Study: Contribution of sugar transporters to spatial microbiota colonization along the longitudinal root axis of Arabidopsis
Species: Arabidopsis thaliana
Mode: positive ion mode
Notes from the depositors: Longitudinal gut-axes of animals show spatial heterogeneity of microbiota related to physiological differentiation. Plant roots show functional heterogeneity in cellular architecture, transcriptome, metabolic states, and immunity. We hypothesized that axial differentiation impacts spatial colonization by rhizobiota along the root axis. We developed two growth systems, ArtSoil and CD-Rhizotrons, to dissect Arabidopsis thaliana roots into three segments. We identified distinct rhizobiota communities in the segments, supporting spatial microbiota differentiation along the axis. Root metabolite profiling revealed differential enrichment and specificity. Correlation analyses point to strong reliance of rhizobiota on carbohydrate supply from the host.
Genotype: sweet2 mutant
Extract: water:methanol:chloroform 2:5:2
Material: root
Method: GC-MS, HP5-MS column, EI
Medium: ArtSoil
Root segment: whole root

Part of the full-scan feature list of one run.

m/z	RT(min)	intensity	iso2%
204.1	15.34	2.6e5	9
191.1	15.34	1.3e5	9
73.1	15.34	1.0e5	-
217.1	15.34	8.0e4	-
218.1	15.34	2.1e4	-
129.0	15.34	1.7e4	-
293.2	15.44	4.6e4	7
73.1	15.55	8.8e4	-
292.1	15.55	8.2e4	14
217.1	15.55	5.9e4	15
205.1	15.55	4.7e4	-
305.1	15.55	3.5e4	-
103.0	15.55	2.0e4	-
319.1	15.55	5.3e4	19
333.1	15.55	3.1e4	16
313.3	15.63	7.4e5	7
117.0	15.63	5.5e5	5
73.1	15.63	3.2e5	-
132.0	15.63	3.1e5	-
75.0	15.63	2.4e5	7
129.0	15.63	2.2e5	-
145.1	15.63	1.9e5	-
131.0	15.63	8.9e4	-
328.3	15.63	7.1e4	8
201.1	15.63	6.8e4	7
133.0	15.63	6.2e4	-
285.2	15.63	4.2e4	8
69.1	15.63	4.0e4	-
269.2	15.63	4.0e4	28
116.0	15.63	3.1e4	-
187.1	15.63	2.6e4	-
83.1	15.63	2.6e4	-
95.1	15.63	2.5e4	-
97.1	15.63	2.4e4	-
185.1	15.63	2.4e4	-
98.1	15.63	2.2e4	-
159.1	15.63	2.1e4	7
143.0	15.63	2.1e4	-
81.1	15.63	2.0e4	-
134.0	15.63	1.7e4	-
243.2	15.64	2.2e4	10
259.1	15.94	4.5e4	11
189.1	15.94	2.4e4	-
258.1	16.00	1.6e5	6
159.0	16.00	5.8e4	-
243.1	16.00	4.8e4	9
218.1	16.05	3.7e4	-
322.1	16.09	2.1e4	-
207.0	16.09	1.8e4	14
319.1	16.09	2.7e4	26
103.0	16.09	3.2e4	10
205.1	16.10	4.0e4	-
217.1	16.10	1.4e5	-
73.1	16.10	1.2e5	-
129.0	16.10	2.3e4	-
361.2	16.11	9.6e4	20
191.1	16.11	2.1e4	11
169.0	16.11	2.0e4	-
271.1	16.11	2.0e4	-
243.1	16.11	1.9e4	27
204.1	16.12	7.7e4	-
204.1	16.23	5.0e4	-
103.0	16.24	1.7e4	-
305.1	16.24	2.2e5	16
217.1	16.24	2.1e5	9
73.1	16.24	1.3e5	-
318.1	16.24	1.2e5	-
191.1	16.24	1.1e5	10
265.1	16.24	5.2e4	17
319.1	16.24	5.1e4	-
129.0	16.24	2.4e4	-
320.1	16.24	2.3e4	9
432.2	16.24	2.2e4	-
133.0	16.24	2.1e4	-
367.2	16.24	2.0e4	25
433.2	16.24	2.0e4	18
221.1	16.26	3.7e4	15
281.0	16.26	3.4e4	19
207.0	16.26	1.8e4	15
355.1	16.26	6.4e4	24
232.1	16.27	2.2e4	7
319.1	16.43	2.8e4	16
337.2	16.86	2.0e4	-
314.3	16.91	2.9e4	7
333.1	16.97	3.7e4	17
117.0	17.05	6.0e5	4
132.0	17.05	3.5e5	-
73.1	17.05	3.2e5	-
129.0	17.05	2.5e5	-
145.1	17.05	2.5e5	-
75.0	17.05	2.4e5	7
356.3	17.05	1.1e5	7
131.0	17.05	9.3e4	-
201.1	17.05	9.1e4	-
133.0	17.05	7.9e4	-
69.1	17.05	4.8e4	-
297.3	17.05	4.6e4	-
83.1	17.05	3.3e4	-
116.0	17.05	3.2e4	-
185.1	17.05	3.2e4	-
97.1	17.05	3.1e4	-
187.1	17.05	3.0e4	-
95.1	17.05	2.7e4	-
159.1	17.05	2.7e4	8
98.1	17.05	2.5e4	-
143.0	17.05	2.4e4	-
81.1	17.05	2.3e4	-
134.0	17.05	2.1e4	-
71.1	17.05	1.9e4	-
67.1	17.05	1.8e4	-
171.0	17.05	1.8e4	-
111.1	17.05	1.8e4	-
341.3	17.06	8.3e5	7
313.2	17.06	5.4e4	-
257.2	17.06	3.1e4	7
202.1	17.08	2.8e4	-
299.1	17.09	6.1e4	15
227.0	17.09	5.0e4	-
315.1	17.09	3.6e4	27
211.0	17.09	3.3e4	-
243.1	17.09	3.0e4	16
191.1	17.09	1.9e4	-
242.1	17.12	4.1e4	-
156.1	17.12	2.5e4	-
183.1	17.12	1.9e4	-
325.1	17.12	1.8e4	-
128.1	17.12	1.7e4	-
414.2	17.12	1.3e5	19
333.1	17.19	3.8e4	-
103.0	17.19	1.8e4	-
355.1	17.29	5.3e4	26
429.1	17.29	5.2e4	-
73.1	17.29	4.6e4	-
221.1	17.29	3.9e4	12
281.0	17.29	3.3e4	17
431.1	17.29	1.6e4	12
218.1	17.38	1.6e4	10
315.1	17.82	1.8e4	16
73.1	17.91	5.2e4	-
387.1	17.91	3.5e4	22
299.0	17.92	4.6e4	15
73.1	18.24	6.0e4	-
221.1	18.24	5.2e4	14
355.1	18.24	4.8e4	24
281.0	18.24	5.2e4	19
429.1	18.24	4.9e4	-
503.1	18.24	2.2e4	-
318.1	18.55	2.2e4	15
204.1	19.01	7.8e4	9
217.1	19.04	2.2e4	-
361.2	19.10	2.0e4	18
73.1	19.13	6.2e4	-
295.1	19.13	2.1e4	19
355.1	19.13	8.8e4	23
221.1	19.13	6.5e4	14
281.0	19.13	6.0e4	18
429.1	19.13	4.3e4	-
503.1	19.13	2.1e4	-
341.0	19.13	1.8e4	23
186.1	19.52	2.3e4	9
73.1	19.96	6.9e5	11
103.1	19.96	2.2e5	5
143.0	19.96	3.6e4	-
203.1	19.96	3.4e4	-
206.1	19.96	2.3e4	-
361.2	19.96	3.2e6	16
217.1	19.96	9.9e5	11
437.2	19.96	5.2e5	22
147.1	19.96	4.5e5	12
271.1	19.96	4.0e5	11
169.0	19.96	3.1e5	8
451.3	19.96	2.2e5	22
243.1	19.96	2.2e5	29
129.0	19.96	2.0e5	22
319.2	19.96	1.9e5	-
191.1	19.96	1.6e5	10
204.1	19.96	9.7e4	-
331.1	19.96	9.4e4	24
205.1	19.96	8.8e4	-
230.1	19.96	8.2e4	-
320.1	19.96	7.5e4	-
189.1	19.96	7.1e4	-
257.1	19.96	6.0e4	-
229.1	19.96	6.0e4	-
133.0	19.96	5.5e4	12
231.1	19.96	5.3e4	-
117.0	19.96	5.2e4	14
157.0	19.96	5.1e4	17
305.1	19.96	3.8e4	-
259.1	19.96	3.7e4	11
321.1	19.96	3.5e4	10
155.0	19.96	3.4e4	-
345.1	19.96	3.0e4	-
291.1	19.96	2.9e4	-
215.1	19.96	2.8e4	-
450.3	19.96	2.4e4	-
347.1	19.96	2.2e4	29
247.1	19.96	2.1e4	18
306.1	19.96	1.9e4	-
241.1	19.96	1.7e4	-
435.2	19.96	1.7e4	-
232.1	19.96	1.7e4	-
221.1	19.96	1.1e5	13
355.1	19.96	1.0e5	25
429.1	19.96	7.8e4	-
281.0	19.96	6.6e4	19
295.1	19.96	2.9e4	18
431.1	19.96	2.4e4	21
341.0	19.96	2.2e4	30
503.2	19.96	1.8e4	-
239.2	20.02	1.9e4	-
239.2	20.11	2.6e4	6
204.1	20.11	2.7e4	11
185.1	20.58	5.6e4	3
204.1	20.67	2.8e4	11
361.2	20.67	2.1e4	17
217.1	20.67	1.8e4	-
73.1	20.74	5.5e4	-
355.1	20.74	6.7e4	24
221.1	20.74	6.5e4	14
281.0	20.74	5.6e4	20
429.1	20.74	5.4e4	30
295.1	20.74	2.1e4	20
341.0	20.74	1.7e4	26
503.2	20.74	2.0e4	-
267.2	21.12	2.7e4	-
267.2	21.19	3.2e4	-
201.1	21.19	1.7e4	13
148.0	21.22	2.8e4	-
204.1	21.40	3.1e4	10
221.1	21.47	5.5e4	15
281.0	21.47	4.8e4	19
73.1	21.47	4.5e4	-
295.1	21.47	1.9e4	22
355.1	21.47	5.6e4	24
429.1	21.47	3.9e4	30
204.1	21.61	5.8e4	10
191.1	21.62	2.6e4	-
217.1	21.63	3.2e4	-
73.1	21.95	9.4e4	-
324.2	21.95	9.0e4	11
217.1	21.95	6.9e4	15
169.1	21.95	2.7e4	10
129.1	21.95	2.7e4	-
271.1	21.95	2.4e4	12
243.1	21.95	2.4e4	28
103.0	21.95	2.3e4	-
361.2	21.95	7.9e4	17
450.2	21.95	2.0e4	21
204.1	21.99	1.9e5	9
191.1	21.99	4.0e4	-
221.1	22.15	4.9e4	14
281.0	22.15	4.6e4	21
355.1	22.15	4.5e4	25
429.1	22.15	3.4e4	-
217.1	22.75	2.5e4	13
221.1	22.88	2.9e4	17
355.1	22.88	2.8e4	27
429.1	22.88	2.0e4	29
343.3	23.32	2.3e4	8
129.0	23.33	2.5e4	-
382.4	23.33	2.2e4	8
83.1	23.52	3.0e4	-
129.1	23.52	2.3e4	-
255.2	23.52	2.2e4	17
394.4	23.52	1.7e4	8
73.1	23.67	4.7e4	-
217.1	23.68	3.3e4	-
393.2	23.68	2.8e4	20
450.2	23.68	1.7e4	22
221.1	23.70	2.2e4	16
355.1	23.70	1.9e4	26
119.1	23.92	4.8e4	-
159.1	23.92	4.2e4	-
161.1	23.92	4.0e4	-
160.1	23.92	3.3e4	-
93.1	23.92	2.6e4	-
85.1	23.92	2.5e4	6
71.1	23.92	2.5e4	-
173.1	23.92	2.5e4	-
79.1	23.92	2.4e4	-
123.1	23.92	2.0e4	-
111.1	23.92	2.0e4	28
97.1	23.92	2.0e4	-
396.4	23.92	1.9e5	6
357.4	23.92	1.7e5	4
129.1	23.92	1.7e5	21
486.5	23.92	7.6e4	12
381.4	23.92	7.3e4	7
73.1	23.92	5.8e4	-
121.1	23.92	5.7e4	-
145.1	23.92	5.4e4	-
95.1	23.92	5.4e4	-
255.2	23.92	5.1e4	9
75.0	23.92	5.0e4	-
356.3	23.92	4.9e4	-
107.1	23.92	4.6e4	-
133.1	23.92	4.1e4	-
81.1	23.92	4.0e4	-
109.1	23.92	3.6e4	-
105.1	23.92	3.5e4	-
275.3	23.92	3.5e4	-
163.1	23.92	3.3e4	28
135.1	23.92	3.3e4	-
143.1	23.92	2.9e4	-
213.1	23.92	2.9e4	-
217.1	23.92	2.9e4	19
149.1	23.92	2.8e4	-
120.1	23.92	2.7e4	-
69.1	23.92	2.6e4	-
91.1	23.92	2.3e4	-
203.2	23.92	2.0e4	-
175.1	23.92	1.9e4	-
146.1	23.92	1.8e4	-
177.1	23.92	1.8e4	-
83.1	23.92	1.8e4	-
155.1	23.92	1.7e4	-
471.4	23.93	2.2e4	12
217.1	24.68	1.8e4	-
361.2	24.68	2.8e4	16
